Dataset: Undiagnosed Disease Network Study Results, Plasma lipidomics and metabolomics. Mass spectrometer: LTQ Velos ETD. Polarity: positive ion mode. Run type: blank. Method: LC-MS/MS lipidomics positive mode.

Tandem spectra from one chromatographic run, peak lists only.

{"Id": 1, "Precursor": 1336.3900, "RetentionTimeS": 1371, "peakList": [[375.233, 49], [667.299, 26], [710.797, 18], [753.990, 19], [815.593, 18], [823.791, 35], [829.225, 49], [859.275, 41], [883.951, 45], [891.759, 57], [940.705, 20], [974.576, 30], [1000.642, 18], [1008.753, 39], [1025.943, 22], [1029.938, 44], [1037.805, 44], [1042.846, 43], [1076.350, 30], [1079.031, 43], [1092.107, 56], [1150.010, 44], [1153.012, 58], [1189.773, 19], [1276.025, 39], [1277.988, 26], [1290.100, 81], [1318.988, 100]]}

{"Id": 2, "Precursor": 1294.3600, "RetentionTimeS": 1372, "peakList": [[267.107, 8], [281.029, 25], [341.095, 13], [354.994, 35], [428.990, 21], [503.099, 34], [686.806, 12], [789.297, 9], [854.603, 9], [952.768, 8], [953.804, 13], [967.850, 9], [1039.869, 8], [1063.012, 11], [1082.783, 6], [1129.717, 6], [1135.097, 8], [1162.739, 18], [1189.700, 6], [1232.861, 6], [1233.852, 15], [1248.831, 7], [1259.045, 100], [1259.757, 6], [1260.866, 7], [1273.110, 8], [1276.076, 30], [1276.947, 18]]}

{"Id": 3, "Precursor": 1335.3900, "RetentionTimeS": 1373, "peakList": [[441.525, 32], [481.148, 87], [515.345, 43], [533.684, 40], [716.736, 45], [727.367, 45], [827.680, 38], [886.190, 62], [1042.817, 33], [1056.799, 34], [1083.092, 44], [1111.004, 32], [1152.949, 44], [1161.586, 100], [1165.238, 44], [1223.428, 40], [1250.106, 85], [1251.045, 42], [1253.495, 37], [1261.242, 44], [1275.907, 44], [1276.656, 71], [1277.975, 43], [1288.075, 32], [1294.722, 31], [1316.963, 46], [1317.953, 90], [1327.161, 86]]}

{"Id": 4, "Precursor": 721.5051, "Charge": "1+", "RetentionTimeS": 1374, "peakList": [[178.169, 53], [178.861, 42], [195.097, 63], [205.876, 47], [208.865, 46], [234.239, 55], [342.822, 46], [357.153, 78], [371.158, 100], [402.927, 47], [406.373, 51], [432.373, 44], [455.793, 53], [462.082, 48], [549.309, 69], [592.093, 49], [594.822, 47], [605.378, 81]]}

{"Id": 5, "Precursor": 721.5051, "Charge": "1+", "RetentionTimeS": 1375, "peakList": [[269.221, 8], [387.206, 9], [459.178, 10], [489.241, 8], [531.404, 14], [533.256, 12], [575.475, 10], [591.221, 26], [632.439, 11], [633.307, 15], [636.233, 41], [643.644, 21], [647.488, 18], [658.541, 9], [661.303, 86], [662.418, 10], [663.409, 26], [665.246, 12], [672.266, 9], [675.683, 10], [677.235, 13], [685.426, 26], [686.701, 36], [691.567, 13], [694.623, 12], [702.642, 34], [703.585, 100], [704.642, 40]]}

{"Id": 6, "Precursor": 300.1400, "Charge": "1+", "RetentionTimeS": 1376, "peakList": [[89.052, 4], [93.130, 3], [98.118, 4], [101.069, 5], [106.036, 9], [111.065, 3], [113.996, 12], [125.962, 5], [141.142, 8], [144.109, 10], [151.081, 15], [153.097, 6], [167.977, 22], [186.006, 4], [198.140, 3], [200.162, 5], [212.247, 8], [215.029, 3], [226.205, 5], [240.102, 37], [240.874, 9], [242.224, 7], [244.141, 4], [255.185, 5], [258.853, 3], [272.255, 11], [282.281, 71], [283.205, 100]]}

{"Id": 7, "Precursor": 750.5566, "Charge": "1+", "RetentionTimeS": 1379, "peakList": [[438.471, 7], [494.297, 10], [560.208, 7], [603.552, 10], [614.183, 8], [618.328, 10], [663.461, 60], [665.204, 44], [666.052, 8], [673.929, 12], [676.489, 6], [687.446, 36], [689.430, 20], [690.504, 81], [692.250, 24], [693.047, 10], [703.877, 12], [704.575, 7], [714.095, 15], [714.696, 18], [715.611, 29], [718.363, 13], [723.075, 8], [723.731, 20], [731.588, 44], [732.578, 100], [733.616, 46], [741.918, 17]]}

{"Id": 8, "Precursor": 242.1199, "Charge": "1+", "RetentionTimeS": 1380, "peakList": [[80.994, 8], [102.080, 5], [108.135, 5], [125.011, 3], [129.995, 7], [136.063, 3], [139.059, 4], [140.154, 4], [143.137, 4], [164.165, 4], [169.187, 9], [172.205, 4], [181.192, 3], [182.111, 71], [183.066, 8], [184.091, 20], [198.190, 4], [200.077, 16], [206.265, 6], [207.118, 17], [207.972, 3], [210.144, 7], [212.191, 7], [213.103, 4], [214.154, 3], [215.018, 5], [224.118, 100], [225.152, 24]]}

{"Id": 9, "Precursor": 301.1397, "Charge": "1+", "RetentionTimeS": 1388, "peakList": [[95.110, 17], [107.081, 4], [109.008, 10], [128.961, 5], [135.077, 6], [138.964, 7], [171.129, 5], [186.985, 4], [205.261, 7], [209.252, 6], [211.085, 6], [219.237, 3], [223.094, 4], [226.883, 6], [238.079, 11], [239.294, 12], [241.184, 32], [242.253, 5], [242.859, 8], [245.135, 23], [257.227, 19], [259.041, 52], [265.209, 15], [272.060, 10], [282.159, 3], [283.181, 100], [284.209, 31]]}

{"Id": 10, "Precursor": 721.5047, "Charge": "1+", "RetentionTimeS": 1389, "peakList": [[104.935, 49], [123.041, 100], [149.001, 58], [242.925, 51], [247.812, 67], [269.139, 67], [371.165, 98], [549.316, 73], [627.322, 48], [627.617, 58], [661.438, 70]]}

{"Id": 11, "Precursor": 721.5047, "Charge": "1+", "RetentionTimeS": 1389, "peakList": [[373.271, 10], [433.221, 12], [443.087, 10], [481.220, 9], [489.469, 9], [533.360, 15], [535.332, 11], [551.329, 10], [563.242, 10], [589.389, 14], [591.416, 18], [595.510, 17], [619.600, 10], [633.537, 26], [636.403, 40], [647.423, 16], [659.908, 12], [660.690, 18], [661.475, 89], [663.443, 18], [665.349, 20], [685.486, 46], [686.540, 29], [693.759, 10], [694.575, 16], [702.494, 40], [703.521, 100], [704.389, 50]]}

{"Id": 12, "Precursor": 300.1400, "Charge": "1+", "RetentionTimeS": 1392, "peakList": [[74.089, 8], [97.091, 5], [106.018, 11], [134.098, 12], [137.001, 3], [138.927, 4], [153.865, 5], [159.188, 7], [165.831, 3], [169.066, 7], [190.009, 7], [192.888, 6], [195.096, 3], [199.115, 4], [208.112, 18], [212.103, 5], [215.891, 24], [221.073, 2], [240.114, 33], [241.078, 27], [242.093, 13], [245.113, 16], [255.118, 10], [272.290, 10], [282.208, 100], [283.132, 44]]}

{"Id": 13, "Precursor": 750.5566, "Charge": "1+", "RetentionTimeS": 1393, "peakList": [[267.174, 7], [493.670, 7], [544.101, 8], [580.537, 12], [589.232, 8], [603.540, 8], [626.529, 9], [663.388, 33], [664.596, 7], [665.205, 25], [666.039, 14], [669.596, 10], [676.312, 7], [681.644, 7], [687.378, 19], [690.343, 29], [691.410, 8], [692.338, 35], [696.901, 7], [704.439, 9], [711.981, 7], [714.449, 16], [715.566, 49], [722.642, 11], [723.623, 9], [731.594, 19], [732.519, 100], [733.590, 26]]}

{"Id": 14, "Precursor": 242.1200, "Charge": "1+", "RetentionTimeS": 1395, "peakList": [[82.116, 4], [96.924, 3], [98.136, 5], [101.077, 4], [109.112, 3], [121.110, 4], [138.003, 6], [142.171, 14], [152.109, 4], [157.104, 4], [159.146, 4], [160.206, 10], [168.215, 9], [169.105, 33], [169.804, 3], [179.050, 7], [184.038, 4], [195.139, 7], [196.182, 10], [199.232, 7], [200.110, 27], [206.153, 11], [207.118, 3], [213.236, 4], [214.056, 3], [224.024, 100], [225.123, 43], [242.123, 10]]}

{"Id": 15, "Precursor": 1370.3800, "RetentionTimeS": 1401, "peakList": [[354.991, 41], [429.204, 34], [430.246, 17], [503.998, 8], [616.626, 6], [737.535, 12], [804.721, 9], [883.720, 6], [907.970, 7], [969.140, 9], [994.470, 9], [1096.435, 10], [1121.590, 15], [1177.994, 12], [1234.177, 6], [1254.809, 8], [1257.737, 8], [1285.813, 9], [1306.792, 8], [1309.389, 8], [1318.361, 21], [1318.977, 14], [1323.739, 12], [1334.153, 23], [1335.244, 100], [1337.418, 6], [1351.958, 43], [1352.803, 32]]}

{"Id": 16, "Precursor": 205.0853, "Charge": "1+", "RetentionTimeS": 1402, "peakList": [[104.036, 12], [105.089, 4], [121.055, 4], [127.022, 1], [135.110, 3], [144.990, 2], [148.976, 100], [157.076, 8], [159.002, 2], [162.914, 17], [164.049, 7], [177.140, 4], [187.150, 20]]}

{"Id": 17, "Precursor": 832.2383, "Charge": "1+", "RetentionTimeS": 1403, "peakList": [[147.066, 10], [149.045, 31], [167.055, 4], [207.032, 6], [209.012, 1], [221.084, 48], [223.064, 1], [225.043, 17], [239.095, 15], [266.999, 11], [281.051, 48], [285.010, 20], [295.103, 2], [299.062, 31], [326.966, 6], [341.018, 27], [344.977, 7], [355.070, 100], [359.029, 18], [400.984, 13], [415.037, 25], [418.995, 4], [429.089, 7], [460.952, 2], [475.004, 2], [489.056, 3]]}

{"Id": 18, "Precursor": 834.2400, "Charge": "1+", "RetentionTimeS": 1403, "peakList": [[147.066, 18], [149.045, 54], [221.084, 68], [222.085, 15], [223.080, 16], [225.043, 25], [239.095, 19], [266.999, 13], [281.051, 58], [282.051, 21], [283.048, 23], [285.009, 24], [299.062, 38], [300.062, 14], [301.059, 15], [341.017, 28], [342.018, 12], [343.015, 15], [355.070, 100], [356.070, 49], [357.067, 66], [359.029, 19], [361.026, 11], [400.983, 10], [402.982, 11], [415.036, 19], [416.038, 12], [417.035, 22]]}

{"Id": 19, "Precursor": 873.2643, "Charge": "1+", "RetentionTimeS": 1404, "peakList": [[161.116, 15], [234.943, 12], [292.771, 12], [309.279, 100], [357.336, 15], [548.238, 13], [550.926, 12], [685.984, 14], [692.796, 13], [734.523, 15], [826.611, 22], [842.251, 15], [854.785, 24], [860.265, 15]]}

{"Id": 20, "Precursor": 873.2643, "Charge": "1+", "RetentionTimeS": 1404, "peakList": [[309.250, 32], [310.210, 12], [685.263, 15], [699.663, 6], [711.567, 6], [724.730, 7], [741.418, 12], [753.662, 7], [770.710, 10], [771.587, 7], [785.645, 10], [787.772, 16], [788.525, 19], [798.755, 17], [810.491, 13], [811.649, 12], [812.690, 80], [813.627, 46], [814.723, 15], [815.502, 8], [826.508, 52], [827.715, 18], [836.735, 16], [838.074, 9], [838.688, 8], [854.692, 100], [855.599, 90], [856.444, 18]]}

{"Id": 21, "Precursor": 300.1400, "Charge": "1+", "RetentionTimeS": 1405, "peakList": [[89.989, 10], [97.118, 6], [113.069, 16], [128.060, 8], [129.088, 13], [137.027, 12], [147.098, 10], [155.168, 6], [156.114, 6], [168.065, 15], [169.037, 7], [182.030, 4], [198.119, 6], [212.182, 14], [221.227, 8], [230.144, 4], [240.245, 31], [245.265, 8], [250.190, 37], [253.197, 3], [254.220, 5], [257.215, 9], [263.999, 59], [270.002, 6], [273.276, 11], [281.062, 10], [282.312, 78], [283.196, 100]]}

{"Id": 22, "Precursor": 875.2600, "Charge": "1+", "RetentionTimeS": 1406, "peakList": [[289.265, 15], [516.441, 17], [526.378, 14], [560.776, 30], [571.365, 21], [582.042, 20], [615.349, 33], [716.588, 48], [717.619, 14], [736.787, 33], [743.695, 19], [768.931, 19], [770.639, 26], [778.905, 20], [790.384, 52], [793.201, 14], [801.654, 22], [812.080, 30], [814.766, 100], [817.637, 17], [838.940, 25], [840.351, 51], [843.908, 14], [844.847, 23], [849.608, 23], [856.866, 42], [857.739, 38], [858.462, 47]]}

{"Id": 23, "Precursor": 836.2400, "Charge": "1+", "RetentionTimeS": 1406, "peakList": [[147.065, 15], [149.045, 61], [151.042, 17], [221.084, 62], [222.085, 30], [223.080, 35], [225.043, 24], [239.094, 16], [281.050, 41], [282.051, 30], [283.048, 41], [285.009, 22], [287.007, 17], [299.061, 24], [300.062, 17], [301.059, 33], [341.017, 16], [342.018, 16], [343.015, 25], [355.070, 55], [356.070, 63], [357.067, 100], [358.067, 40], [359.063, 24], [361.025, 19], [402.982, 16], [417.034, 24], [418.037, 11]]}

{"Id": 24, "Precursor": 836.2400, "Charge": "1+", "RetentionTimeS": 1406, "peakList": [[220.963, 5], [223.002, 4], [267.039, 9], [268.002, 4], [268.987, 8], [281.024, 15], [282.032, 11], [283.057, 18], [284.061, 6], [285.064, 4], [340.906, 5], [341.981, 5], [343.177, 4], [355.050, 47], [356.058, 46], [357.044, 100], [358.048, 36], [359.023, 25], [429.033, 4], [430.007, 8], [431.097, 15], [432.099, 7], [433.032, 10], [505.072, 14], [506.077, 11], [507.080, 15], [581.204, 4], [818.841, 14]]}

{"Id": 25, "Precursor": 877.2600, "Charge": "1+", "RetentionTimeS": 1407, "peakList": [[448.860, 9], [467.255, 8], [511.286, 8], [529.387, 10], [555.343, 8], [577.895, 8], [586.561, 12], [613.023, 11], [673.390, 8], [684.025, 14], [717.590, 14], [721.377, 11], [726.319, 9], [763.450, 11], [787.632, 12], [792.458, 17], [798.750, 10], [802.989, 9], [814.582, 14], [817.067, 47], [818.007, 17], [818.833, 11], [842.645, 12], [848.525, 10], [850.524, 9], [858.630, 57], [859.663, 100], [860.595, 16]]}

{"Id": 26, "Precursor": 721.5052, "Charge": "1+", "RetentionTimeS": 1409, "peakList": [[91.028, 36], [95.086, 47], [99.070, 43], [109.101, 53], [123.041, 100], [123.082, 34], [137.060, 38], [161.210, 47], [181.083, 74], [241.781, 43], [251.949, 42], [284.144, 49], [341.190, 47], [348.314, 48], [357.146, 75], [371.160, 98], [372.172, 54], [497.776, 47], [500.237, 46], [605.371, 56], [626.772, 52], [661.441, 58]]}

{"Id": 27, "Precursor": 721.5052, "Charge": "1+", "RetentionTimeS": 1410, "peakList": [[387.099, 12], [477.277, 12], [489.408, 10], [585.406, 12], [595.323, 15], [601.358, 9], [605.356, 10], [625.663, 9], [632.461, 9], [633.484, 26], [635.570, 12], [636.368, 32], [647.341, 24], [659.424, 10], [660.765, 16], [661.413, 69], [662.527, 12], [663.469, 45], [664.319, 11], [665.411, 20], [685.567, 16], [686.654, 35], [687.416, 16], [694.589, 24], [702.915, 45], [703.625, 100], [704.679, 47], [712.478, 10]]}

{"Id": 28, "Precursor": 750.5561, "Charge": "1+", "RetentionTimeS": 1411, "peakList": [[409.141, 10], [576.538, 10], [614.175, 10], [629.578, 9], [636.381, 11], [644.443, 9], [661.726, 13], [662.652, 11], [663.466, 17], [665.153, 38], [665.907, 9], [674.866, 9], [687.638, 22], [689.655, 24], [690.561, 36], [691.488, 9], [692.530, 36], [693.344, 13], [702.827, 10], [704.544, 19], [705.662, 14], [714.532, 13], [715.497, 48], [723.611, 11], [731.527, 24], [732.603, 100], [733.608, 36], [741.218, 11]]}

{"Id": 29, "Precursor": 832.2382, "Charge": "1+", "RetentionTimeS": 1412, "peakList": [[147.065, 10], [149.045, 30], [167.055, 3], [207.032, 6], [209.011, 1], [221.084, 46], [223.063, 2], [225.043, 17], [239.095, 16], [266.999, 11], [281.051, 51], [285.010, 19], [295.103, 3], [299.061, 31], [326.966, 5], [341.017, 25], [344.977, 7], [355.070, 100], [359.028, 18], [373.082, 1], [400.984, 12], [415.036, 24], [418.996, 3], [429.089, 7], [460.953, 2], [475.001, 1], [489.056, 3], [503.109, 1]]}

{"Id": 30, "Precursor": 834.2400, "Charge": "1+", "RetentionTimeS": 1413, "peakList": [[147.066, 15], [149.045, 48], [221.084, 59], [222.084, 12], [223.081, 12], [225.043, 20], [239.095, 18], [266.997, 11], [281.051, 57], [282.052, 20], [283.047, 19], [285.010, 31], [299.061, 39], [300.061, 13], [301.058, 17], [341.016, 25], [342.018, 13], [343.015, 16], [355.069, 100], [356.070, 49], [357.067, 65], [359.028, 16], [360.027, 13], [400.982, 11], [402.979, 18], [415.037, 17], [416.035, 15], [417.036, 22]]}

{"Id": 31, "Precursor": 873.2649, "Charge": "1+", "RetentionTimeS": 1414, "peakList": [[309.256, 32], [310.316, 8], [728.693, 10], [741.605, 8], [742.886, 13], [755.761, 11], [757.073, 9], [758.310, 17], [770.741, 9], [784.777, 8], [788.424, 13], [798.776, 18], [799.758, 10], [811.787, 9], [812.800, 55], [813.743, 43], [814.799, 11], [815.784, 12], [826.519, 25], [827.583, 24], [828.698, 9], [829.440, 11], [837.006, 10], [837.791, 10], [838.602, 15], [854.760, 100], [855.755, 57], [856.639, 32]]}

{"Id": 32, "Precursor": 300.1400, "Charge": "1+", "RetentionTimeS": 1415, "peakList": [[100.138, 2], [106.053, 10], [125.037, 4], [130.065, 5], [134.944, 5], [141.160, 3], [141.838, 15], [149.092, 14], [164.979, 2], [168.190, 8], [192.172, 5], [194.170, 6], [200.111, 11], [212.031, 2], [213.127, 4], [216.167, 3], [218.139, 6], [236.268, 3], [240.115, 25], [245.004, 7], [255.924, 3], [258.284, 20], [273.319, 5], [282.241, 58], [283.318, 100]]}

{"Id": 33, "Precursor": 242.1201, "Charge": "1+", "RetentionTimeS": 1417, "peakList": [[81.071, 7], [98.080, 5], [107.082, 5], [121.147, 10], [140.008, 8], [144.041, 12], [159.149, 6], [160.036, 6], [163.999, 7], [165.023, 11], [166.026, 10], [168.169, 4], [169.168, 10], [169.949, 5], [181.938, 92], [183.020, 21], [184.098, 10], [196.170, 13], [198.155, 6], [200.135, 18], [206.185, 4], [207.038, 6], [210.038, 10], [212.064, 4], [223.055, 8], [224.134, 100], [225.104, 30], [242.122, 25]]}

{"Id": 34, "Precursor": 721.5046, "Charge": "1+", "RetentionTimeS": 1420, "peakList": [[104.898, 53], [110.132, 37], [112.939, 42], [123.041, 100], [130.129, 36], [142.997, 43], [145.858, 38], [185.916, 42], [197.078, 55], [319.211, 41], [357.149, 57], [371.165, 99], [421.124, 39], [491.126, 45], [549.309, 79], [576.448, 47], [605.372, 86], [625.720, 47]]}

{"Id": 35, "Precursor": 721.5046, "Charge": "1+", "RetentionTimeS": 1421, "peakList": [[241.096, 3], [463.213, 3], [481.367, 3], [531.157, 3], [533.301, 5], [547.363, 4], [585.342, 5], [591.439, 6], [633.356, 4], [634.212, 3], [636.335, 11], [637.353, 3], [645.493, 3], [647.486, 3], [660.906, 9], [661.609, 16], [663.472, 6], [675.558, 5], [684.695, 5], [685.606, 8], [686.642, 8], [689.166, 4], [692.134, 3], [702.597, 9], [703.547, 36], [704.563, 8], [711.884, 4], [721.515, 100]]}

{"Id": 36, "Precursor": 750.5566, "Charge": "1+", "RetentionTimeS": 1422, "peakList": [[355.218, 3], [424.186, 3], [477.544, 5], [494.509, 6], [511.520, 5], [546.283, 4], [576.570, 4], [663.621, 13], [665.150, 24], [666.173, 7], [669.585, 6], [672.977, 4], [676.733, 4], [687.611, 8], [689.681, 4], [690.438, 12], [691.484, 15], [692.555, 16], [693.510, 5], [714.341, 7], [715.040, 5], [715.659, 15], [720.947, 4], [723.730, 8], [730.810, 3], [732.404, 40], [733.576, 19], [750.548, 100]]}

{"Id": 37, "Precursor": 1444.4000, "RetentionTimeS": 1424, "peakList": [[341.039, 11], [355.060, 60], [355.962, 7], [429.349, 16], [430.138, 9], [431.014, 11], [446.416, 13], [504.058, 13], [757.609, 7], [796.758, 10], [816.899, 10], [884.954, 12], [998.009, 8], [1082.107, 10], [1085.931, 7], [1107.112, 15], [1185.570, 10], [1310.787, 11], [1345.179, 10], [1358.799, 11], [1393.244, 20], [1405.242, 8], [1408.601, 36], [1409.276, 100], [1414.912, 11], [1416.998, 8], [1425.975, 15], [1444.402, 36]]}

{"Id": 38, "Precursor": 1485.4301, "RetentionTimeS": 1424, "peakList": [[1082.865, 42], [1122.949, 15], [1137.124, 38], [1208.954, 35], [1268.681, 38], [1400.741, 46], [1427.459, 74], [1451.292, 9], [1467.373, 100]]}

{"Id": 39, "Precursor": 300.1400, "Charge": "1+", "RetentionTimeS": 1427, "peakList": [[98.098, 6], [100.007, 3], [101.098, 4], [122.100, 9], [127.020, 15], [131.955, 40], [138.046, 10], [154.094, 3], [165.123, 21], [167.851, 26], [173.019, 5], [200.081, 10], [212.119, 10], [219.129, 14], [225.199, 3], [226.269, 8], [237.066, 6], [238.186, 9], [240.209, 34], [245.181, 10], [253.778, 3], [255.256, 12], [258.161, 55], [259.126, 15], [264.307, 12], [264.987, 26], [282.110, 86], [283.143, 100]]}

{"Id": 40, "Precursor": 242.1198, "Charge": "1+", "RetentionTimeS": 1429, "peakList": [[74.039, 6], [80.892, 5], [98.017, 9], [122.124, 3], [123.058, 6], [128.025, 6], [135.141, 4], [138.066, 4], [143.063, 5], [145.962, 3], [153.040, 4], [156.070, 4], [168.046, 11], [169.075, 13], [172.026, 4], [182.034, 53], [183.049, 11], [184.142, 5], [196.178, 15], [197.102, 3], [199.176, 5], [200.120, 24], [205.230, 4], [206.101, 9], [207.160, 8], [214.189, 5], [224.062, 100], [225.045, 29]]}

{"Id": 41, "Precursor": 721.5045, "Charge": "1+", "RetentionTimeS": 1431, "peakList": [[109.100, 44], [123.042, 100], [135.118, 34], [181.085, 82], [188.103, 45], [195.098, 62], [197.078, 57], [198.907, 41], [255.118, 41], [299.248, 38], [371.163, 89], [516.392, 46], [528.551, 44], [549.321, 60]]}

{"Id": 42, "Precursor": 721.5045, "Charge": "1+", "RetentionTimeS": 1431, "peakList": [[223.106, 16], [351.074, 15], [373.148, 18], [387.143, 20], [401.185, 15], [573.378, 16], [577.868, 11], [589.142, 13], [591.351, 42], [595.438, 17], [633.428, 24], [635.711, 12], [636.329, 47], [647.404, 26], [660.875, 26], [661.524, 94], [663.372, 21], [675.459, 14], [676.412, 14], [677.740, 20], [684.857, 18], [685.674, 18], [686.563, 12], [690.856, 12], [702.594, 25], [703.545, 100], [704.587, 54], [712.045, 25]]}

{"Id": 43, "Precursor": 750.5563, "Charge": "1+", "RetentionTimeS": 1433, "peakList": [[438.317, 7], [465.199, 7], [466.310, 9], [522.292, 13], [534.239, 10], [589.478, 10], [618.675, 11], [619.603, 8], [620.354, 7], [660.491, 8], [663.380, 60], [665.369, 40], [666.350, 10], [669.545, 14], [676.872, 10], [687.552, 20], [689.824, 14], [690.557, 35], [692.410, 35], [693.347, 7], [704.548, 7], [714.192, 12], [715.498, 42], [727.703, 9], [731.720, 17], [732.506, 100], [733.608, 45], [741.105, 9]]}

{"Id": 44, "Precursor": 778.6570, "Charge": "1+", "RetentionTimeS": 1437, "peakList": [[106.065, 48], [112.058, 24], [181.877, 26], [221.048, 100], [237.043, 89], [239.056, 51], [244.178, 25], [253.038, 55], [255.051, 31], [457.177, 28], [560.489, 32], [626.082, 26], [644.183, 24], [689.483, 30], [760.516, 30]]}

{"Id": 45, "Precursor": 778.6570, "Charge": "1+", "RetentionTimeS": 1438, "peakList": [[693.085, 1], [713.428, 1], [718.197, 1], [719.281, 1], [731.509, 6], [742.289, 3], [743.477, 100], [760.508, 11], [761.500, 25], [762.765, 3], [763.697, 1]]}

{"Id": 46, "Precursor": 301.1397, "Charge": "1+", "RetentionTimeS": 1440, "peakList": [[84.950, 5], [97.041, 16], [114.017, 4], [125.979, 4], [137.118, 12], [141.061, 4], [155.112, 19], [157.103, 10], [159.172, 13], [163.179, 10], [175.026, 5], [201.019, 4], [215.176, 11], [216.097, 6], [219.119, 8], [225.089, 7], [240.172, 55], [241.195, 22], [245.084, 45], [253.153, 6], [255.171, 4], [259.194, 10], [265.261, 6], [269.040, 15], [272.854, 7], [283.076, 100]]}

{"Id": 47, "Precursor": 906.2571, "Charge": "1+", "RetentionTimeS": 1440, "peakList": [[147.066, 16], [149.045, 55], [167.055, 7], [207.032, 15], [221.084, 80], [222.085, 8], [225.043, 43], [239.095, 23], [266.999, 18], [281.051, 58], [282.052, 10], [285.010, 32], [299.062, 39], [300.062, 7], [326.966, 7], [341.018, 91], [342.018, 18], [344.977, 8], [355.070, 100], [356.070, 22], [359.028, 60], [360.029, 12], [400.984, 22], [415.037, 20], [418.995, 7], [429.088, 29], [430.090, 8], [475.003, 6]]}

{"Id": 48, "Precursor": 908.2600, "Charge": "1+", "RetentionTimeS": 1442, "peakList": [[147.065, 25], [149.045, 76], [207.032, 19], [221.084, 99], [222.085, 23], [223.080, 18], [225.043, 45], [239.095, 30], [266.998, 19], [281.051, 63], [282.052, 18], [283.047, 23], [285.010, 29], [299.061, 42], [341.017, 80], [342.017, 40], [343.015, 43], [355.070, 100], [356.070, 44], [357.067, 54], [359.028, 60], [360.028, 25], [361.025, 33], [400.983, 15], [415.036, 19], [417.034, 15], [429.088, 27], [431.086, 32]]}

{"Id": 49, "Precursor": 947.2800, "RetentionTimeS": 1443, "peakList": [[557.295, 8], [603.632, 8], [632.455, 8], [708.550, 8], [715.812, 8], [753.945, 9], [757.198, 11], [811.410, 9], [816.702, 8], [821.644, 8], [853.115, 8], [861.788, 23], [862.527, 11], [866.895, 8], [870.757, 10], [884.618, 13], [886.971, 14], [888.480, 16], [896.918, 9], [898.910, 9], [900.564, 27], [903.330, 21], [904.211, 12], [910.860, 20], [911.873, 13], [928.832, 100], [929.865, 36], [930.585, 9]]}

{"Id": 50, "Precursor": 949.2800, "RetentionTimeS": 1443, "peakList": [[309.077, 14], [335.319, 21], [573.821, 13], [647.524, 18], [671.610, 16], [672.363, 20], [674.542, 13], [679.152, 34], [716.597, 22], [729.760, 21], [745.734, 19], [755.883, 35], [761.505, 26], [810.078, 23], [830.879, 19], [831.769, 22], [845.059, 30], [864.413, 14], [875.811, 43], [886.922, 50], [889.761, 14], [891.824, 31], [904.263, 18], [905.353, 23], [913.829, 40], [930.819, 65], [931.773, 100], [937.690, 37]]}

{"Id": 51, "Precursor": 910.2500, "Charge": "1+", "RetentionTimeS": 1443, "peakList": [[147.065, 26], [149.045, 82], [221.084, 97], [222.083, 28], [223.081, 46], [225.043, 50], [227.039, 23], [239.094, 28], [281.051, 55], [282.051, 31], [283.048, 32], [285.009, 29], [286.009, 20], [299.060, 31], [300.061, 21], [301.059, 25], [341.017, 61], [342.018, 50], [343.015, 79], [344.014, 22], [355.070, 62], [356.070, 60], [357.067, 100], [358.068, 25], [359.032, 39], [360.029, 29], [361.025, 66], [431.085, 32]]}
